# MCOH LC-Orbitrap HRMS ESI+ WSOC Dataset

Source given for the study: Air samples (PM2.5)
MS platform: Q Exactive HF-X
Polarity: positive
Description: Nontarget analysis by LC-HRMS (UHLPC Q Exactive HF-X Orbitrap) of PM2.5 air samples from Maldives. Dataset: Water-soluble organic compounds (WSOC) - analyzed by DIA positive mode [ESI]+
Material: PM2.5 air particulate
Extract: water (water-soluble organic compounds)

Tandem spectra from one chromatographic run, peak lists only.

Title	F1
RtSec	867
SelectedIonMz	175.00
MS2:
57.0701/0.69
65.0387/0.94
81.0772/0.65
91.0593/1.00
93.0741/0.60
102.0936/0.55
105.0710/0.69
107.0867/0.60
119.0491/0.90
149.0233/0.70

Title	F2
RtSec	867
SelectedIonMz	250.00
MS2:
65.0387/0.48
69.9924/0.75
79.0590/0.45
91.0594/1.00
95.0898/0.48
113.0345/0.89
115.0542/0.54
182.0560/0.46
200.0664/0.60
244.0926/0.83

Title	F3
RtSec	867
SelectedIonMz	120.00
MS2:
53.0389/0.16
55.0545/0.25
59.0494/0.20
65.0387/0.42
67.0543/0.30
79.0590/0.42
81.0772/0.54
91.0593/1.00
98.9875/0.25
105.0710/0.33

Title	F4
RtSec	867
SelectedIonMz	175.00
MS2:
57.0701/0.97
65.0387/1.00
81.0772/0.76
91.0594/1.00
93.0741/0.68
102.0936/0.78
105.0711/0.78
107.0867/0.70
119.0491/0.90
149.0233/0.69

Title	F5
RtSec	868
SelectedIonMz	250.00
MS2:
65.0387/0.50
69.9924/0.75
79.0590/0.45
91.0593/1.00
95.0898/0.43
113.0345/0.94
115.0542/0.60
182.0559/0.46
200.0664/0.63
244.0926/0.86

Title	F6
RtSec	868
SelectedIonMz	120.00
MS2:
55.0545/0.24
58.0654/0.15
59.0493/0.17
65.0387/0.44
67.0543/0.28
79.0590/0.45
81.0772/0.54
91.0593/1.00
98.9875/0.23
105.0710/0.35

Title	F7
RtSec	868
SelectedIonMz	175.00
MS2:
57.0701/0.99
65.0387/0.89
81.0772/0.66
91.0594/1.00
93.0741/0.61
102.0936/0.84
105.0711/0.67
107.0867/0.65
119.0491/0.75
149.0233/0.60

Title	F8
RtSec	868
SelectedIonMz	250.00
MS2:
65.0387/0.43
69.9924/0.80
79.0590/0.46
91.0593/0.96
95.0898/0.48
113.0344/1.00
115.0542/0.57
182.0559/0.50
200.0664/0.61
244.0926/0.94

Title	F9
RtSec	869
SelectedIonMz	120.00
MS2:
53.0389/0.16
55.0545/0.25
59.0494/0.18
65.0387/0.44
67.0543/0.31
79.0590/0.42
81.0772/0.54
91.0593/1.00
98.9875/0.26
105.0710/0.34

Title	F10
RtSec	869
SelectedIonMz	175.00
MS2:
57.0701/0.91
65.0387/0.90
81.0772/0.66
91.0594/1.00
102.0937/0.79
105.0711/0.69
107.0867/0.66
115.0542/0.56
119.0491/0.81
149.0233/0.61

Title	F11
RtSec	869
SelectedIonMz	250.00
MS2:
65.0387/0.48
69.9924/0.76
79.0590/0.45
91.0594/0.94
95.0898/0.42
113.0345/1.00
115.0542/0.56
182.0560/0.48
200.0665/0.63
244.0927/0.88

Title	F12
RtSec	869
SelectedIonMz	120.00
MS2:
51.0233/0.18
55.0545/0.28
59.0494/0.25
65.0387/0.47
67.0543/0.34
79.0590/0.45
81.0772/0.53
91.0594/1.00
98.9875/0.29
105.0711/0.36
